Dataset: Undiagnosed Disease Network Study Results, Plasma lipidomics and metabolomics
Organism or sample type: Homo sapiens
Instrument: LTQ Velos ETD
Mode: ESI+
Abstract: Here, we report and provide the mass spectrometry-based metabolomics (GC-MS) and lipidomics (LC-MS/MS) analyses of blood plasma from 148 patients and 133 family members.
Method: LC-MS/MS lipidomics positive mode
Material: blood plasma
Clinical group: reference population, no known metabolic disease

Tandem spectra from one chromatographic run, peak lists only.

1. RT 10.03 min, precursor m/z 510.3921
510.3893 (100)
493.4073 (64)
104.0684 (30)
492.4640 (20)
451.3061 (9)
184.0236 (6)
433.2635 (4)
491.4284 (3)
450.1680 (2)
379.2388 (2)

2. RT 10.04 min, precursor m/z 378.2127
360.2814 (100)
361.1536 (87)
115.1398 (41)
157.1463 (32)
343.2129 (29)
99.0494 (28)
123.1077 (27)
111.0507 (26)
141.1620 (22)
248.1772 (22)

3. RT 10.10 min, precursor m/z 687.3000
631.2360 (100)
687.2980 (44)
575.1733 (44)
387.1495 (37)
331.0869 (7)
519.1109 (5)
198.9925 (5)

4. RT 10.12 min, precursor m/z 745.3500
184.0737 (100)
133.0862 (21)
123.0420 (16)
687.2991 (13)
181.0831 (12)
195.0992 (11)
631.2406 (8)
137.0580 (7)
253.1423 (7)
197.0790 (6)

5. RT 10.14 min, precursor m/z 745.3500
727.6538 (100)
728.6395 (51)
687.3813 (34)
685.5078 (20)
615.4527 (19)
726.7667 (12)
184.1382 (10)
657.5739 (10)
483.2479 (7)
555.3767 (7)

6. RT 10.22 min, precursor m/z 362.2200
345.2027 (100)
344.3480 (33)
113.0547 (17)
99.0333 (15)
157.1288 (12)
327.2049 (11)
316.9058 (11)
302.3214 (10)
123.0863 (9)
132.1408 (8)

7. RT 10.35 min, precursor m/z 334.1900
317.2248 (100)
316.2070 (47)
101.0790 (37)
169.1191 (23)
171.1026 (23)
113.1208 (22)
271.0863 (17)
97.0987 (17)
115.1466 (16)
99.0710 (15)

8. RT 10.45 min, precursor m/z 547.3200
529.4985 (100)
528.6763 (56)
530.3876 (50)
487.2838 (33)
417.2739 (16)
512.3607 (14)
459.4301 (13)
489.3775 (13)
511.5255 (9)
377.1213 (7)

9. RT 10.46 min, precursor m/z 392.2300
375.2885 (100)
374.3028 (85)
357.0620 (48)
148.9915 (48)
280.2420 (39)
113.1028 (37)
279.1905 (28)
373.3753 (26)
150.0958 (22)
99.0680 (21)

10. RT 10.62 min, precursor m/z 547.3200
529.5104 (100)
528.5884 (61)
530.4888 (45)
487.3216 (27)
417.3625 (23)
459.1795 (14)
512.3581 (14)
511.5942 (12)
489.3071 (12)
503.4934 (11)

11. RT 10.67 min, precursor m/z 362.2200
345.1722 (100)
362.2207 (67)
344.3023 (25)
99.0500 (23)
157.1610 (19)
113.1328 (13)
327.2111 (13)
123.0086 (10)
97.0382 (10)
302.1385 (9)

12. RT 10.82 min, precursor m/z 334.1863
317.1897 (100)
316.2756 (44)
115.1336 (30)
99.1254 (21)
167.1190 (21)
157.1144 (20)
215.2012 (18)
101.0921 (18)
113.0478 (17)
149.0261 (16)

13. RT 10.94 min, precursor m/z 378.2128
360.2696 (100)
361.1801 (67)
157.0621 (43)
99.1006 (37)
112.9883 (33)
115.0431 (32)
97.1196 (30)
123.0519 (29)
101.0420 (25)
248.1742 (25)

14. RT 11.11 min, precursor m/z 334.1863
317.2038 (100)
316.2260 (64)
169.1032 (34)
171.1783 (29)
157.1000 (25)
101.0853 (23)
299.2643 (23)
113.0452 (20)
99.0524 (20)
149.1326 (19)

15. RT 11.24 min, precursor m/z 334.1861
317.1898 (100)
316.2357 (47)
97.0824 (25)
171.1951 (23)
113.0573 (23)
169.0413 (21)
101.1168 (21)
115.0723 (21)
215.1597 (19)
149.0909 (17)

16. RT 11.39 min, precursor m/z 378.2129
361.1472 (100)
360.2324 (80)
97.0719 (44)
99.0366 (42)
157.0719 (38)
248.1906 (26)
123.1637 (24)
115.1374 (23)
343.1580 (22)
318.3162 (21)

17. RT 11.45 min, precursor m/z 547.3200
529.4733 (100)
528.6204 (37)
530.3969 (32)
487.3394 (20)
459.2107 (16)
417.2377 (16)
489.3701 (16)
501.4366 (11)
502.4695 (11)
511.5784 (9)

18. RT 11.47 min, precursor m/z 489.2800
335.1169 (100)
317.1064 (88)
204.9810 (27)
222.9919 (25)
353.1280 (10)
265.0024 (9)
377.1273 (8)
471.4200 (8)
255.1210 (7)
123.0419 (6)

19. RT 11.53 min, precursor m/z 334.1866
317.1642 (100)
316.1961 (39)
97.1049 (23)
171.1214 (23)
169.0913 (20)
115.0834 (20)
157.1633 (18)
299.2840 (17)
101.1394 (17)
215.1924 (15)

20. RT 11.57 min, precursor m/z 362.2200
345.1840 (100)
344.2738 (34)
99.1119 (17)
327.1263 (15)
97.0862 (14)
113.0037 (13)
157.1192 (11)
301.9030 (10)
101.0406 (9)
317.3326 (8)

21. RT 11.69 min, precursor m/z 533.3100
515.4105 (100)
497.4727 (26)
516.3487 (24)
473.3155 (22)
403.3129 (18)
475.3475 (18)
524.9220 (17)
498.2884 (13)
445.2553 (11)
514.5684 (8)

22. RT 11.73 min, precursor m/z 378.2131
361.1619 (100)
360.2658 (72)
99.0255 (56)
157.1832 (46)
97.0716 (41)
113.0422 (29)
141.1804 (29)
343.2113 (26)
115.0735 (25)
123.1461 (25)

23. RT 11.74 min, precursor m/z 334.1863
317.1331 (100)
316.2722 (52)
215.1737 (38)
113.1160 (25)
157.1049 (23)
171.0755 (22)
101.1356 (21)
97.0828 (20)
115.1554 (17)
167.1462 (16)

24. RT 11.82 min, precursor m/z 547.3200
529.4812 (100)
530.3864 (28)
528.5142 (21)
487.3579 (12)
417.2905 (11)
511.8728 (11)
489.3767 (8)
503.1615 (7)
459.4753 (6)
510.8555 (4)

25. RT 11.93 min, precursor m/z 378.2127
360.3059 (100)
361.1679 (95)
99.0417 (59)
115.1457 (47)
97.0832 (43)
157.0442 (42)
248.1722 (40)
141.0030 (33)
111.1398 (30)
113.0961 (30)

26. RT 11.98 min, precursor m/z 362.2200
345.2594 (100)
344.3459 (30)
99.0544 (16)
97.0964 (12)
327.2381 (11)
115.1215 (11)
113.1236 (10)
123.1119 (9)
101.1249 (9)
302.2327 (9)

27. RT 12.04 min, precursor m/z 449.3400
97.0650 (100)
431.3085 (94)
389.2244 (83)
335.1234 (82)
109.1015 (72)
113.0602 (72)
123.0801 (70)
431.3635 (70)
169.0849 (62)
115.0751 (59)

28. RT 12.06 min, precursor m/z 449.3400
431.2880 (100)
389.1771 (30)
432.2161 (23)
335.2510 (18)
361.3357 (15)
413.3802 (14)
319.2797 (12)
349.2088 (12)
403.1502 (11)
404.3432 (9)

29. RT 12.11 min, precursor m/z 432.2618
415.3194 (100)
416.2598 (81)
377.1693 (18)
321.0142 (17)
375.3565 (13)
373.2331 (11)
397.2849 (11)
313.3530 (11)
319.0180 (10)
424.8860 (8)

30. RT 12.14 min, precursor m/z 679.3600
661.3786 (100)
662.4292 (76)
549.2778 (50)
619.2906 (41)
621.3568 (33)
565.4026 (21)
591.4160 (18)
605.2647 (18)
435.2184 (17)
305.0819 (17)

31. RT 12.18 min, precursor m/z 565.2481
104.1071 (100)
509.1864 (66)
223.0524 (43)
279.1152 (41)
453.1238 (39)
565.2495 (26)
271.2062 (25)
215.1436 (22)
184.0738 (19)
335.1780 (12)

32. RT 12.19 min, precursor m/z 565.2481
509.1979 (100)
335.1737 (18)
271.2156 (11)
453.1397 (7)
279.0956 (6)
509.8496 (4)
215.1469 (4)
241.1960 (4)

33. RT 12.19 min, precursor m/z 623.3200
623.3179 (100)
434.1583 (72)
433.1551 (47)
435.1609 (12)
147.1173 (9)
377.0924 (8)
378.0957 (8)
244.9980 (7)
295.1099 (5)
148.1206 (4)

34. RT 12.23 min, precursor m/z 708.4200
621.3607 (100)
691.6077 (67)
690.5150 (39)
578.4482 (27)
648.5561 (22)
673.6490 (16)
623.3461 (16)
649.8571 (14)
664.5599 (12)
647.5507 (11)

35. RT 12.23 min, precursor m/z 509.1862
453.1117 (100)
223.0177 (13)
279.0984 (9)
397.0332 (4)
453.7498 (2)

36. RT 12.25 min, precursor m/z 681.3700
622.4011 (100)
663.4911 (71)
621.3887 (65)
551.2808 (64)
500.5342 (40)
623.3935 (26)
262.2753 (24)
493.1819 (23)
593.4476 (22)
672.4391 (20)

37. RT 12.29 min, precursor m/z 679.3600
662.5201 (100)
661.5014 (83)
549.3401 (52)
591.3868 (35)
623.5618 (25)
349.1955 (24)
367.2813 (24)
477.3726 (23)
377.1257 (20)
595.4965 (20)

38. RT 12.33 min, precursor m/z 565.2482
104.1070 (100)
509.1861 (23)
184.0737 (21)
223.0523 (15)
279.1151 (15)
271.2061 (13)
565.2488 (13)
453.1239 (13)
215.1435 (8)
335.1774 (6)

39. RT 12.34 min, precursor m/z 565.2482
509.2279 (100)
335.2193 (20)
547.4355 (15)
271.1857 (11)
548.3874 (7)
453.1845 (6)
215.1552 (5)
279.1248 (5)
241.2907 (4)
546.6469 (4)

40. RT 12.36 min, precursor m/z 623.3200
623.3173 (100)
434.1578 (63)
433.1546 (44)
435.1610 (10)
244.9975 (7)
147.1172 (6)
377.0928 (6)
378.0957 (5)
321.0292 (4)
295.1096 (4)

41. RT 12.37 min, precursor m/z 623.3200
567.2925 (100)
566.3451 (41)
511.2352 (28)
510.2246 (21)
605.4279 (12)
337.2064 (10)
272.2751 (10)
565.2941 (9)
434.1871 (8)
336.2306 (8)

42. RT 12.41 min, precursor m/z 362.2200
345.1543 (100)
344.3708 (37)
327.0487 (23)
98.9876 (20)
157.1389 (17)
302.1260 (15)
113.0664 (14)
123.1335 (12)
97.0415 (10)
101.0806 (10)

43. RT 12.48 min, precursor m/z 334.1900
317.1450 (100)
316.1576 (63)
97.1049 (34)
113.0285 (30)
101.1351 (28)
171.0867 (23)
169.1488 (20)
299.2543 (20)
167.1997 (19)
109.0861 (19)

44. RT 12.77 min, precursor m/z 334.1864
317.1530 (100)
316.2651 (66)
171.1591 (33)
115.0845 (30)
99.0718 (24)
101.1389 (24)
167.0914 (21)
113.0345 (19)
97.0940 (17)
215.2289 (16)

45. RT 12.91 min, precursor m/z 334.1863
317.1535 (100)
316.2657 (49)
97.0309 (33)
171.0307 (32)
101.0467 (31)
169.1115 (28)
113.0780 (25)
99.1112 (23)
115.1225 (22)
215.1942 (20)

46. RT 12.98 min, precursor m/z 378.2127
361.1964 (100)
360.3747 (89)
157.1889 (59)
99.0465 (55)
113.0660 (52)
359.6657 (44)
115.0321 (43)
248.0914 (40)
97.0612 (35)
318.2793 (32)

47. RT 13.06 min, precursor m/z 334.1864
317.1088 (100)
316.1395 (64)
171.1150 (28)
299.1031 (28)
215.1684 (27)
115.1324 (22)
97.0517 (18)
101.1330 (18)
156.9826 (18)
113.0156 (16)

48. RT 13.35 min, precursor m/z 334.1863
317.2154 (100)
316.2591 (61)
169.1081 (27)
215.0882 (23)
99.1155 (23)
101.0462 (23)
109.1373 (21)
113.1122 (21)
299.1671 (20)
271.1762 (19)

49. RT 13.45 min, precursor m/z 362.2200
345.2626 (100)
113.1157 (14)
99.0904 (14)
302.1104 (13)
157.1259 (13)
327.2288 (10)
232.2280 (8)
111.1147 (8)
123.0726 (8)
115.0453 (7)

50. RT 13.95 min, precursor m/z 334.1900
317.1429 (100)
316.2127 (54)
299.1904 (35)
215.0957 (30)
171.1278 (28)
97.0999 (27)
157.1276 (27)
99.0396 (26)
101.0422 (26)
169.1644 (25)

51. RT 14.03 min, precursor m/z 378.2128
360.2613 (100)
361.2022 (70)
97.1000 (40)
115.1344 (35)
157.0503 (33)
111.0936 (31)
248.1806 (29)
113.0191 (26)
123.1469 (22)
318.1310 (19)

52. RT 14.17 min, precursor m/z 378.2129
114.0805 (100)
360.3453 (31)
361.2039 (28)
99.0667 (16)
141.1295 (11)
113.0619 (11)
157.1718 (10)
115.1490 (9)
248.1848 (8)
343.1684 (7)

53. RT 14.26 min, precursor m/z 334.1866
317.1733 (100)
316.2348 (53)
97.0955 (30)
101.0362 (27)
115.0958 (26)
171.1039 (21)
99.0954 (20)
215.1519 (19)
274.0192 (19)
113.1327 (18)

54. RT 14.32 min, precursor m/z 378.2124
114.0856 (100)
360.2847 (57)
361.2023 (48)
99.1069 (31)
157.0887 (27)
113.1062 (25)
97.1184 (24)
115.1000 (20)
141.1453 (17)
248.1943 (15)

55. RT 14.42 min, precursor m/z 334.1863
317.1854 (100)
316.1954 (58)
169.0844 (32)
215.1611 (28)
171.1523 (22)
97.1122 (21)
113.0265 (21)
115.0589 (19)
149.1373 (16)
123.1468 (14)

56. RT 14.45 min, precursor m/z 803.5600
219.1407 (100)
786.3239 (79)
220.1319 (76)
221.1294 (19)
730.5072 (11)
203.1003 (7)
784.7723 (7)
729.6220 (5)
204.0960 (4)
561.3788 (3)

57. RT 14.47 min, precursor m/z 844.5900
826.3113 (100)
827.2577 (96)
714.4635 (94)
785.5875 (83)
724.5174 (59)
786.4398 (56)
784.4744 (55)
759.4642 (54)
808.6187 (54)
720.7945 (44)

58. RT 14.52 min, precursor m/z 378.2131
378.2169 (100)
361.1684 (77)
360.2325 (71)
318.1502 (41)
99.0401 (37)
157.0206 (34)
141.1067 (29)
97.0749 (26)
115.0731 (26)
111.0371 (25)

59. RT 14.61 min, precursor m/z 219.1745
201.1918 (100)
159.1039 (77)
161.0776 (52)
203.2201 (51)
191.2279 (29)
177.0346 (26)
175.2000 (25)
163.1862 (13)
125.0956 (8)
178.1529 (6)

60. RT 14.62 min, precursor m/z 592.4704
574.5743 (100)
575.3330 (70)
573.6483 (38)
557.3828 (29)
532.3851 (23)
533.3685 (22)
184.1554 (22)
462.2892 (16)
583.9285 (15)
515.4655 (14)

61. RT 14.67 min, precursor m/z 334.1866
317.1253 (100)
316.2546 (40)
169.1387 (25)
215.1218 (23)
113.0751 (22)
171.2109 (22)
97.1094 (21)
299.1447 (20)
101.1248 (20)
115.0459 (20)

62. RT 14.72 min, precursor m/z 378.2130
360.2935 (100)
361.2597 (100)
157.1162 (60)
115.0558 (55)
97.0486 (51)
248.2089 (39)
318.1451 (39)
343.2155 (37)
141.1262 (35)
113.0435 (35)

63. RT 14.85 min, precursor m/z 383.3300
365.2437 (100)
253.1172 (19)
323.1389 (17)
295.1481 (16)
247.2227 (12)
123.0495 (9)
337.1527 (9)
137.1778 (9)
239.1638 (8)
309.1667 (8)

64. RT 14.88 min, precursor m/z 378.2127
360.3094 (100)
361.1464 (98)
98.9793 (71)
97.1018 (59)
113.1495 (45)
157.0097 (44)
343.0627 (37)
248.1733 (36)
111.1299 (36)
318.1577 (32)

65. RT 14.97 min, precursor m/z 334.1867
317.2271 (100)
316.1722 (78)
101.0629 (30)
169.1074 (30)
115.0560 (28)
157.0125 (27)
215.2136 (26)
299.2217 (21)
99.0405 (21)
113.1206 (21)

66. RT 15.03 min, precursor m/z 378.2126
361.2439 (100)
360.2922 (99)
99.0226 (59)
97.1101 (45)
115.1213 (44)
157.1120 (41)
343.2008 (37)
113.0673 (37)
123.0538 (36)
248.1819 (35)

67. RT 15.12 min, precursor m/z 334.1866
317.2163 (100)
316.1746 (48)
171.1807 (28)
101.0831 (28)
169.1478 (25)
115.0736 (22)
157.1209 (22)
167.1001 (20)
215.0822 (18)
113.1326 (17)

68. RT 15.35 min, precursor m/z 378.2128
361.1721 (100)
360.3155 (95)
157.0459 (45)
97.1312 (39)
318.0968 (38)
115.1050 (34)
113.1379 (33)
248.1765 (28)
123.0740 (24)
101.0643 (20)

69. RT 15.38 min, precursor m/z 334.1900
317.2205 (100)
316.1645 (58)
101.1247 (32)
171.1553 (27)
97.0105 (24)
169.0567 (23)
215.1166 (22)
113.1231 (21)
299.1937 (21)
115.1054 (19)

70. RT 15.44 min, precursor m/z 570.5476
272.3171 (100)
553.4215 (80)
225.1718 (44)
328.2959 (17)
496.5112 (12)
552.4427 (12)
311.3543 (10)
271.2994 (9)
371.2487 (8)
135.1684 (7)

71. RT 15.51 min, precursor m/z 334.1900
317.0959 (100)
316.1433 (67)
101.1055 (29)
115.1180 (26)
169.1396 (25)
171.0876 (21)
215.1261 (21)
97.0705 (16)
109.0303 (15)
299.2533 (14)

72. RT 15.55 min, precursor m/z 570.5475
272.3081 (100)
225.2189 (48)
553.4739 (35)
254.3063 (18)
328.3725 (17)
496.5534 (14)
135.0978 (10)
552.7296 (8)
271.2643 (8)
149.1200 (6)

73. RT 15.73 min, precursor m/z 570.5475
272.3165 (100)
225.2415 (45)
514.3864 (25)
553.4916 (25)
328.3930 (17)
496.5787 (15)
135.1195 (9)
149.1373 (6)
552.5213 (5)
137.1603 (4)

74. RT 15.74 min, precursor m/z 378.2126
361.2035 (100)
360.3607 (83)
157.1245 (46)
99.1332 (42)
101.1198 (27)
115.0939 (27)
248.1729 (26)
113.0371 (23)
318.2269 (21)
141.0732 (20)

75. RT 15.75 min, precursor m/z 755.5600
184.0737 (100)
570.5481 (55)
185.0773 (12)
272.2972 (2)

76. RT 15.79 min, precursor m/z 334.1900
317.1684 (100)
316.2020 (47)
115.0500 (26)
169.0735 (24)
215.1005 (24)
101.1395 (23)
171.0796 (19)
299.2820 (19)
113.0338 (18)
157.1806 (15)

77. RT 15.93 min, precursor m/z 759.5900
759.5909 (100)
700.5587 (28)
741.5683 (25)
699.4101 (21)
502.9930 (18)
504.0678 (17)
281.1021 (13)
629.3854 (13)
701.5909 (12)
742.5811 (8)

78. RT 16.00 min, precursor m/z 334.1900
317.1595 (100)
316.3157 (69)
215.1123 (42)
101.1161 (37)
97.0893 (29)
99.0734 (25)
171.1067 (24)
169.1803 (20)
149.1362 (20)
115.0922 (19)

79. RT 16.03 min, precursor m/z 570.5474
272.3000 (100)
225.2002 (47)
254.2989 (17)
328.3471 (17)
496.5594 (15)
553.4948 (14)
271.2771 (8)
135.1057 (7)

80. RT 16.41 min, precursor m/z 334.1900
317.1857 (100)
316.3249 (61)
215.2010 (57)
115.0389 (35)
113.1038 (34)
101.0762 (33)
97.0795 (29)
149.1590 (25)
167.1765 (21)
157.0712 (21)

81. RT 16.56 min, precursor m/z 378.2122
360.2822 (100)
361.1966 (99)
99.0908 (66)
157.0846 (55)
115.0756 (54)
123.1559 (52)
97.1162 (36)
248.1407 (32)
343.2821 (31)
101.1155 (30)

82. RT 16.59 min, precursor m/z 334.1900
317.2041 (100)
316.1553 (77)
215.1722 (40)
113.0407 (28)
115.1434 (22)
97.1111 (22)
157.1127 (22)
299.0852 (20)
99.1097 (18)
149.1028 (16)

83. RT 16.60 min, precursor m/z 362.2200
345.1927 (100)
344.1707 (37)
99.0685 (18)
113.1306 (15)
327.1846 (13)
157.0787 (12)
101.0662 (11)
132.1511 (8)
302.1283 (7)
115.1297 (7)

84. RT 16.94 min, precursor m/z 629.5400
342.3139 (100)
341.3675 (88)
343.2810 (20)
270.2522 (7)
269.2509 (7)
203.1629 (4)
344.2521 (3)
204.1641 (3)
396.3496 (2)

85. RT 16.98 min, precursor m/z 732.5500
184.0182 (100)
715.6010 (34)
185.0332 (26)
732.5537 (20)
591.6188 (14)
186.0165 (12)
714.6870 (11)
547.3633 (4)
697.5576 (4)
602.5098 (3)

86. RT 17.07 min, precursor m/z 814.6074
631.4701 (100)
146.9820 (34)
184.0738 (23)
609.4883 (20)
755.4607 (14)
629.5428 (13)
342.3065 (7)
343.3137 (5)
341.3051 (4)
513.2384 (3)

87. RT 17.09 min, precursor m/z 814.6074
756.6495 (100)
755.5969 (77)
629.6154 (48)
628.7218 (10)
631.5267 (8)
627.6353 (5)
754.7581 (4)

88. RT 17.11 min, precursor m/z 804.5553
184.0531 (100)
744.5459 (66)
745.5234 (21)
620.5117 (6)
787.5786 (6)
743.5311 (5)
621.6155 (3)

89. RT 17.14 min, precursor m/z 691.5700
184.0736 (100)
185.0772 (27)
186.0780 (11)
125.0000 (4)

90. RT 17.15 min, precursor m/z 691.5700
184.0471 (100)
185.0223 (28)
186.0271 (11)
673.5960 (10)
593.5467 (6)
672.6443 (5)
592.5369 (4)

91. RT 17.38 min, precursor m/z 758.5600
184.0575 (100)
185.0371 (22)
186.0346 (6)
699.5284 (2)

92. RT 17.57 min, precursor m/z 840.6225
782.6672 (100)
781.5847 (13)
655.5745 (10)
780.5693 (7)
502.3887 (4)
822.8427 (4)
657.4798 (3)
797.0643 (2)

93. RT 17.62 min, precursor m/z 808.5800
184.0534 (100)
748.6129 (52)
185.0378 (16)
749.5791 (11)
747.6650 (8)
624.5963 (5)
186.0635 (2)

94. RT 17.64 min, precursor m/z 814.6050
629.6235 (100)
756.6780 (45)
673.5905 (43)
628.6490 (13)
627.7039 (9)
502.3885 (8)
755.6878 (5)
674.6922 (4)
796.7238 (3)
797.7276 (3)

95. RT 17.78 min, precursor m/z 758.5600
184.1067 (100)
185.0564 (24)
186.0354 (7)
634.6155 (3)

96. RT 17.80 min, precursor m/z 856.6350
184.0615 (100)
796.5829 (47)
839.6562 (47)
797.5586 (40)
821.6319 (36)
769.5565 (15)
795.6040 (10)
673.5448 (7)
672.5289 (6)
539.3553 (6)

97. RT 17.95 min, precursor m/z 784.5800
184.0703 (100)
185.0634 (19)
724.5461 (12)
725.5424 (8)
186.0414 (3)

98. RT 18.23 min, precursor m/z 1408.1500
704.6128 (100)
703.7418 (88)
887.7139 (81)
886.7919 (58)
705.5436 (21)
888.6670 (19)
718.6688 (4)
717.6646 (3)
685.6616 (3)
686.6586 (3)

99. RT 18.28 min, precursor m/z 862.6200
844.7419 (100)
520.5411 (37)
538.5338 (14)
700.5398 (3)
682.6265 (2)

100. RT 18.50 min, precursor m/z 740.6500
184.0815 (100)
185.0424 (26)
722.7607 (16)
186.1086 (7)
710.9904 (6)
599.6033 (5)
681.5713 (3)
721.7521 (3)

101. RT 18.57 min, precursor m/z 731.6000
184.0737 (100)
185.0775 (25)
186.0780 (10)
237.0800 (2)
124.9999 (2)

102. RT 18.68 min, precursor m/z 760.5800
184.0672 (100)
185.0712 (27)
186.0722 (12)
701.6985 (3)

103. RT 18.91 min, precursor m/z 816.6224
758.5815 (100)
631.6967 (31)
675.5659 (23)
502.2865 (2)

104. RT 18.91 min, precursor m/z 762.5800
184.0736 (100)
186.0780 (47)
185.0772 (45)
187.0815 (11)
125.0002 (4)

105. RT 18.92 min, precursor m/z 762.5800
184.0956 (100)
186.0749 (61)
185.0941 (57)
187.0466 (10)
499.5320 (3)
504.3742 (3)

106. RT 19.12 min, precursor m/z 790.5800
184.0707 (100)
605.5969 (42)
649.5482 (27)
550.3412 (13)
662.6525 (9)
502.3680 (5)
650.6863 (4)
478.3387 (3)
504.3773 (3)
731.5824 (3)

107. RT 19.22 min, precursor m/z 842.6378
659.5026 (100)
184.0737 (90)
146.9820 (37)
637.5208 (22)
783.4905 (12)
673.3254 (4)
824.4629 (4)
810.4013 (4)
215.2590 (3)
380.0133 (3)

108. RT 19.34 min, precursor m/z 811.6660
753.6277 (100)
184.0428 (58)
185.0599 (14)
186.1396 (6)

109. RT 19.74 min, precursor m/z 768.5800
184.0621 (100)
185.0442 (20)
709.5569 (8)
527.3752 (6)
186.0532 (6)
526.4020 (4)
528.3993 (3)
587.5862 (2)

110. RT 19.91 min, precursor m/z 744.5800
184.0300 (100)
185.0633 (21)
503.3826 (6)
186.0775 (4)
504.4402 (3)
502.3937 (2)

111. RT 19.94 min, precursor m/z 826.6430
767.5734 (100)
768.5401 (61)
464.3636 (24)
766.5794 (18)
808.6144 (17)
184.1091 (17)
279.1313 (15)
641.6768 (11)
794.5811 (11)
643.6398 (10)

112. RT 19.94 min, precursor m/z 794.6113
735.5536 (100)
184.0584 (91)
611.5267 (16)
734.7636 (11)
736.4999 (4)

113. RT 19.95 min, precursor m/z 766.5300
184.0737 (100)
706.4881 (34)
625.5200 (30)
146.9821 (25)
707.4922 (19)
582.4941 (6)
560.5132 (4)
279.2688 (3)
583.4980 (3)
561.5181 (3)

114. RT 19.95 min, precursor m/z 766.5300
625.5843 (100)
706.6048 (31)
707.5543 (11)
705.8207 (4)
184.1152 (4)

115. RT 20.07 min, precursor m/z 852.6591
794.6926 (100)
793.5601 (95)
490.4070 (19)
792.5939 (17)
735.6777 (15)
835.7153 (14)
791.6770 (12)
833.7715 (11)
832.7211 (10)
669.7010 (9)

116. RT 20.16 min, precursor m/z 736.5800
184.0738 (100)
185.0774 (24)
186.0781 (10)
125.0001 (4)

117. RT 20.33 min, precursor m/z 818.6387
760.6655 (100)
759.5573 (19)
184.0692 (15)
677.4976 (3)
689.9207 (3)
690.7789 (2)

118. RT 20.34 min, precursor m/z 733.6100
184.0737 (100)
185.0773 (24)
186.0779 (10)
